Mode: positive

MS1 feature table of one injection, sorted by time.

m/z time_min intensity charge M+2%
619.591 15.26 2.9e1 - -
547.493 15.26 2.8e1 - -
642.598 15.26 2.8e1 - -
117.960 15.26 2.3e1 - -
492.449 15.26 3.3e1 - -
617.574 15.26 3.3e1 - -
612.534 15.26 2.3e1 - -
185.987 15.26 1.3e1 - -
154.967 15.26 1.3e1 - -
582.583 15.27 5.6e1 - -
678.682 15.27 3.6e1 - -
611.621 15.27 2.6e1 - -
570.477 15.27 2.0e1 - -
626.551 15.27 1.9e1 - -
483.466 15.27 1.8e1 - -
125.975 15.27 1.2e1 - -
170.095 15.27 8.1e0 - -
608.598 15.28 6.4e1 1 -
581.567 15.28 4.0e1 - -
563.520 15.28 3.9e1 - -
589.538 15.28 3.0e1 - -
670.628 15.28 2.1e1 - -
494.459 15.29 6.1e1 - -
554.549 15.29 6.1e1 - -
115.964 15.29 4.8e1 - -
506.461 15.29 4.3e1 - -
509.487 15.29 3.7e1 - -
504.443 15.29 2.7e1 - -
702.679 15.29 2.6e1 - -
113.965 15.29 2.1e1 - -
452.402 15.29 1.8e1 - -
481.440 15.29 1.5e1 - -
726.687 15.29 1.5e1 - -
178.989 15.29 1.2e1 - -
145.954 15.30 5.7e1 - -
471.321 15.30 5.1e1 - -
607.586 15.30 3.8e1 - -
605.583 15.30 2.9e1 - -
113.959 15.30 2.1e1 - -
679.681 15.30 2.1e1 - -
582.594 15.31 5.0e1 - -
138.976 15.31 4.5e1 - -
558.486 15.31 2.9e1 1 -
453.779 15.31 2.8e1 - -
583.584 15.31 2.6e1 - -
632.606 15.31 5.1e1 - -
648.640 15.31 5.0e1 - -
600.536 15.31 4.2e1 - -
561.505 15.31 3.6e1 - -
518.458 15.31 3.4e1 - -
591.559 15.31 3.1e1 - -
146.978 15.31 3.1e1 - -
631.601 15.31 2.1e1 - -
712.681 15.31 1.6e1 - -
718.716 15.31 1.6e1 - -
667.695 15.31 1.4e1 - -
520.480 15.32 5.7e1 - -
572.520 15.32 4.1e1 - -
245.875 15.32 3.0e1 - -
637.644 15.32 2.7e1 - -
137.964 15.32 2.4e1 - -
568.575 15.33 6.1e1 - -
593.264 15.33 5.5e1 - -
546.503 15.33 4.3e1 - -
537.516 15.33 4.2e1 - -
138.978 15.33 3.3e1 - -
661.636 15.33 2.1e1 - -
765.463 15.33 2.0e1 - -
496.482 15.34 6.6e1 - -
630.595 15.34 5.0e1 - -
102.504 15.34 1.5e1 - -
105.955 15.34 7.8e0 - -
648.627 15.35 5.1e1 - -
646.611 15.35 4.7e1 - -
692.694 15.35 4.0e1 - -
207.017 15.35 1.1e1 - -
507.256 15.35 1.0e1 - -
144.982 15.36 6.4e1 - -
595.576 15.36 3.3e1 - -
623.613 15.36 3.1e1 - -
649.638 15.36 2.8e1 - -
507.463 15.36 2.0e1 - -
117.957 15.36 1.5e1 - -
167.981 15.36 1.3e1 - -
645.611 15.37 2.5e1 - -
603.564 15.37 2.3e1 - -
560.508 15.37 5.7e1 - -
532.483 15.37 4.6e1 - -
223.989 15.37 4.4e1 - -
658.620 15.37 3.9e1 - -
523.499 15.37 3.6e1 - -
453.771 15.37 2.5e1 - -
685.639 15.37 1.2e1 - -
154.963 15.37 1.2e1 - -
546.490 15.38 5.7e1 - -
427.299 15.38 5.7e1 - -
186.979 15.38 5.4e1 - -
632.606 15.38 5.4e1 - -
616.568 15.38 5.2e1 - -
575.533 15.38 3.2e1 - -
533.480 15.38 2.7e1 - -
567.559 15.39 4.0e1 - -
687.644 15.39 2.0e1 - -
551.523 15.40 4.6e1 - -
142.986 15.40 3.6e1 - -
406.320 15.40 1.5e1 - -
620.597 15.41 6.5e1 - -
644.618 15.41 4.3e1 - -
509.477 15.41 3.2e1 - -
665.659 15.41 2.4e1 - -
301.132 15.41 9.0e0 - -
602.558 15.42 6.1e1 - -
600.551 15.42 4.3e1 - -
603.551 15.42 3.3e1 - -
542.541 15.42 3.0e1 - -
643.591 15.42 2.3e1 - -
626.537 15.42 2.3e1 - -
624.634 15.42 5.3e1 - -
482.458 15.42 4.6e1 - -
589.536 15.42 3.2e1 - -
706.710 15.42 2.0e1 - -
170.095 15.42 1.1e1 - -
514.409 15.42 1.0e1 - -
574.518 15.43 5.7e1 - -
614.551 15.43 4.3e1 - -
539.529 15.43 4.2e1 - -
101.502 15.43 2.9e1 - -
963.582 15.43 2.2e1 1 -
734.690 15.43 1.8e1 - -
478.438 15.43 1.7e1 - -
648.628 15.44 5.5e1 - -
537.514 15.44 4.6e1 - -
631.592 15.44 3.7e1 - -
672.634 15.44 3.7e1 - -
633.606 15.44 3.3e1 - -
651.666 15.44 3.1e1 - -
245.878 15.44 2.2e1 - -
682.616 15.44 2.0e1 - -
442.423 15.44 1.3e1 - -
136.019 15.44 1.3e1 - -
557.586 15.44 1.2e1 - -
661.643 15.45 2.6e1 - -
659.616 15.45 2.5e1 - -
117.960 15.45 1.4e1 - -
162.903 15.45 1.2e1 - -
508.478 15.46 6.5e1 - -
549.516 15.46 3.9e1 - -
528.539 15.46 2.9e1 - -
393.298 15.46 1.0e1 - -
383.269 15.47 5.2e1 - -
600.541 15.47 3.9e1 - -
794.552 15.47 3.4e1 - -
688.663 15.47 3.4e1 - -
609.615 15.47 3.3e1 - -
101.505 15.47 3.1e1 - -
686.655 15.47 2.8e1 - -
714.690 15.47 2.2e1 - -
717.696 15.47 2.0e1 - -
516.447 15.47 1.7e1 - -
472.472 15.47 1.4e1 - -
498.496 15.47 4.5e1 - -
453.778 15.47 2.5e1 - -
102.502 15.47 1.0e1 - -
146.979 15.48 3.7e1 - -
649.628 15.48 3.6e1 - -
544.483 15.48 2.6e1 - -
802.544 15.48 1.2e1 - -
610.607 15.49 6.5e1 - -
674.647 15.49 4.1e1 - -
615.526 15.49 4.1e1 - -
521.482 15.49 2.6e1 - -
700.649 15.49 2.3e1 - -
712.661 15.49 1.7e1 - -
740.710 15.49 1.5e1 - -
454.445 15.49 1.2e1 - -
124.962 15.49 1.2e1 - -
588.534 15.50 6.0e1 - -
666.670 15.50 3.6e1 - -
478.428 15.50 1.7e1 - -
567.551 15.51 4.6e1 - -
635.621 15.51 3.6e1 - -
625.639 15.51 2.7e1 - -
640.572 15.51 2.6e1 - -
587.507 15.51 2.3e1 - -
103.953 15.51 1.8e1 - -
117.955 15.51 1.8e1 - -
551.524 15.52 5.4e1 - -
663.653 15.52 3.4e1 - -
589.552 15.52 3.4e1 - -
511.504 15.52 3.1e1 - -
569.572 15.52 3.0e1 - -
547.500 15.52 2.8e1 - -
146.975 15.52 2.8e1 - -
601.542 15.52 2.2e1 - -
284.899 15.52 1.9e1 - -
613.533 15.52 1.4e1 - -
183.961 15.52 1.2e1 - -
129.988 15.52 1.1e1 - -
646.618 15.53 5.7e1 - -
532.474 15.53 4.8e1 - -
